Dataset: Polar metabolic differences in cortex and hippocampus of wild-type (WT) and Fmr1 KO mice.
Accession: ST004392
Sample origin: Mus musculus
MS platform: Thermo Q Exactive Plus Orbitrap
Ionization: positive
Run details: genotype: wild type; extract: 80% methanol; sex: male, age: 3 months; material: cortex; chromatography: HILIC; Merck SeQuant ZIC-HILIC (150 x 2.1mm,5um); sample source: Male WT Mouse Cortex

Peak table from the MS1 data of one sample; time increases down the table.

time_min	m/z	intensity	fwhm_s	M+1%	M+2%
5.98	118.065	3.5e5	23	-	-
5.98	227.079	2.5e5	16	-	-
5.98	144.081	2.3e5	16	-	-
5.98	147.076	2.2e5	20	-	-
5.98	132.081	1.8e5	17	-	-
5.98	249.061	1.6e5	14	-	-
5.98	625.246	1.6e5	14	-	-
5.98	175.108	7.9e4	22	-	-
5.98	199.169	5.2e4	42	-	-
6.01	129.066	4.6e5	20	-	-
6.01	512.174	4.5e5	19	21	-
6.01	133.101	6.9e4	49	-	-
6.01	156.102	6.9e4	9	-	-
6.03	227.043	1.5e5	14	-	-
6.03	682.040	1.4e5	14	-	-
6.03	843.460	1.4e5	26	96	-
6.03	143.082	1.3e5	32	-	-
6.03	178.086	9.7e4	25	-	-
6.03	235.080	8.6e4	9	-	-
6.03	115.070	8.3e4	62	-	-
6.03	194.102	8.3e4	36	-	-
6.03	101.071	7.5e4	12	-	-
6.03	83.086	7.4e4	23	-	-
6.03	162.022	7.0e4	10	-	-
6.03	161.092	6.2e4	17	-	-
6.05	171.076	4.1e5	26	-	-
6.05	234.145	2.1e5	22	-	-
6.05	534.156	1.9e5	13	-	-
6.05	246.164	1.4e5	19	-	-
6.05	176.038	1.0e5	20	-	-
6.05	243.053	9.9e4	12	-	-
6.05	85.048	7.6e4	23	-	-
6.05	176.092	7.6e4	19	-	-
6.05	365.207	7.1e4	54	-	-
6.08	652.300	1.8e5	12	-	-
6.08	681.859	1.2e5	23	-	-
6.08	156.065	1.0e5	26	-	-
6.08	246.079	9.0e4	19	-	-
6.08	339.264	6.2e4	22	-	-
6.08	122.097	5.8e4	16	-	-
6.10	115.123	4.5e5	214	-	-
6.10	184.060	3.8e5	29	-	-
6.10	367.143	2.4e5	25	-	-
6.10	681.950	1.8e5	19	-	-
6.10	749.893	1.5e5	29	-	-
6.10	179.048	1.5e5	29	-	-
6.10	889.106	1.4e5	10	-	-
6.10	750.094	9.7e4	12	-	-
6.10	365.128	7.7e4	13	-	-
6.10	600.357	7.3e4	10	-	-
6.10	625.121	7.1e4	9	-	-
6.10	100.051	6.0e4	13	-	-
6.10	251.200	5.7e4	19	-	-
6.10	116.062	5.7e4	12	-	-
6.13	194.118	5.7e5	64	-	-
6.13	144.102	4.6e5	6	-	-
6.13	276.196	4.2e5	75	-	-
6.13	166.086	3.6e5	19	-	-
6.13	96.081	3.5e5	179	-	-
6.13	141.139	2.4e5	107	-	-
6.13	220.118	1.6e5	6	-	-
6.13	316.284	1.1e5	38	-	-
6.13	80.050	8.7e4	84	-	-
6.13	76.076	8.2e4	35	-	-
6.13	789.623	7.9e4	10	-	-
6.13	324.217	7.5e4	56	-	-
6.13	101.108	5.5e4	38	-	-
6.13	141.091	4.9e4	22	-	-
6.15	129.102	2.5e5	55	-	-
6.15	681.995	2.2e5	26	-	-
6.15	778.093	1.7e5	12	-	-
6.15	267.078	1.6e5	28	-	-
6.15	205.082	1.2e5	26	-	-
6.15	112.046	1.2e5	17	-	-
6.15	243.186	1.0e5	23	-	-
6.15	137.107	9.4e4	27	-	-
6.15	119.016	9.0e4	16	-	-
6.15	176.011	8.9e4	12	-	-
6.15	477.162	8.7e4	28	-	-
6.15	156.158	8.7e4	39	-	-
6.15	110.060	8.0e4	45	-	-
6.15	132.077	7.2e4	38	-	-
6.15	120.102	6.8e4	46	-	-
6.18	146.980	3.9e5	7	-	-
6.18	148.060	2.0e5	20	-	-
6.18	185.165	2.0e5	23	-	-
6.18	106.050	1.3e5	17	-	-
6.18	199.063	1.3e5	17	-	-
6.18	227.064	9.1e4	13	-	-
6.18	232.118	9.0e4	33	-	-
6.18	261.181	8.1e4	19	-	-
6.20	282.048	4.6e5	25	-	-
6.20	150.077	4.3e5	17	-	-
6.20	509.160	1.4e5	19	-	-
6.20	714.519	1.2e5	12	-	-
6.20	778.467	1.2e5	12	-	-
6.20	889.391	9.2e4	14	-	-
6.20	240.142	9.0e4	56	-	-
6.20	844.462	5.6e4	9	-	-
6.22	778.220	2.0e5	10	-	-
6.22	830.099	1.5e5	19	-	-
6.22	830.032	1.5e5	22	-	-
6.22	732.501	1.4e5	12	-	-
6.22	134.081	1.2e5	20	-	-
6.22	830.434	7.2e4	13	-	-
6.22	316.102	6.3e4	22	-	-
6.25	139.050	3.0e5	46	-	-
6.25	113.048	2.1e5	20	-	-
6.25	284.197	2.0e5	72	-	-
6.25	829.899	1.6e5	10	-	-
6.25	778.281	1.3e5	19	-	-
6.25	681.766	6.0e4	12	-	-
6.27	205.118	2.3e5	23	-	-
6.27	829.967	1.5e5	20	-	-
6.27	732.619	1.3e5	12	-	-
6.27	232.094	1.1e5	23	-	-
6.27	261.144	9.7e4	33	-	-
6.27	348.069	8.5e4	29	-	-
6.27	140.011	7.1e4	46	-	-
6.27	161.096	6.5e4	26	-	-
6.27	356.999	5.2e4	6	-	-
6.30	170.970	3.1e5	20	-	-
6.30	455.180	2.4e5	22	-	-
6.30	95.024	1.7e5	19	-	-
6.30	732.558	1.3e5	17	-	-
6.30	214.099	1.3e5	87	-	-
6.30	191.103	1.2e5	26	-	-
6.30	118.123	6.1e4	10	-	-
6.30	83.086	6.0e4	20	-	-
6.32	209.019	4.3e5	25	-	-
6.32	830.234	1.7e5	9	-	-
6.32	829.833	1.3e5	7	123	-
6.32	265.014	8.6e4	16	-	-
6.32	286.996	8.4e4	17	-	-
6.32	98.060	5.2e4	29	-	-
6.34	111.056	4.1e5	20	-	-
6.34	188.128	3.3e5	23	-	-
6.34	778.156	1.4e5	14	-	-
6.34	231.000	1.1e5	29	-	-
6.34	188.092	1.0e5	32	-	-
6.34	352.123	7.7e4	23	-	-
6.34	267.155	7.5e4	30	-	-
6.34	120.066	6.2e4	23	-	-
6.34	134.118	5.8e4	33	-	-
6.34	172.097	5.7e4	13	-	-
6.37	187.108	2.5e5	32	-	-
6.37	160.060	1.7e5	19	-	-
6.37	357.151	1.1e5	23	-	-
6.37	118.091	8.2e4	7	-	-
6.37	270.145	5.6e4	19	-	-
6.39	96.045	1.3e5	64	-	-
6.39	113.071	4.4e4	12	-	-
6.39	209.056	4.1e4	10	-	-
6.42	186.076	5.0e5	38	-	-
6.42	74.024	2.1e5	16	-	-
6.42	253.082	1.7e5	26	-	-
6.42	241.180	5.9e4	19	-	-
6.42	245.077	5.9e4	7	-	-
6.44	119.086	5.4e5	36	12	-
6.44	126.055	2.7e5	28	-	-
6.44	222.097	2.5e5	39	-	-
6.44	212.085	1.1e5	51	-	-
6.44	212.105	8.0e4	7	-	-
6.44	652.517	6.3e4	15	-	-
6.44	330.073	5.6e4	15	-	-
6.44	203.103	5.5e4	16	-	-
6.44	86.006	5.4e4	12	-	-
6.47	217.155	3.1e5	19	-	-
6.47	217.068	3.0e5	16	-	-
6.47	288.203	2.8e5	28	-	-
6.47	194.048	1.3e5	45	-	-
6.47	625.080	9.5e4	10	-	-
6.47	196.097	7.4e4	22	-	-
6.47	123.081	5.6e4	7	-	-
6.47	159.157	5.0e4	17	-	-
6.49	246.095	4.0e5	22	-	-
6.49	652.301	2.0e5	10	-	-
6.49	168.066	1.4e5	36	-	-
6.49	118.091	1.0e5	38	-	-
6.49	215.094	7.4e4	43	-	-
6.49	260.197	5.7e4	9	-	-
6.49	236.073	5.1e4	17	-	-
6.51	267.059	5.0e5	16	-	-
6.51	786.164	2.3e5	30	34	-
6.51	310.176	1.8e5	38	-	-
6.51	682.087	1.3e5	16	-	-
6.51	262.069	7.6e4	23	-	-
6.51	120.081	6.1e4	32	-	-
6.51	109.101	6.0e4	30	-	-
6.54	104.107	5.7e5	6	-	-
6.54	146.980	3.4e5	7	-	-
6.54	260.053	2.7e5	19	-	-
6.54	162.050	1.3e5	16	-	-
6.54	183.186	9.5e4	9	-	-
6.54	115.095	6.0e4	36	-	-
6.54	175.131	5.8e4	17	-	-
6.54	172.112	5.8e4	10	-	-
6.54	133.061	5.5e4	12	-	-
6.54	243.186	5.4e4	12	-	-
6.54	216.123	4.6e4	17	-	-
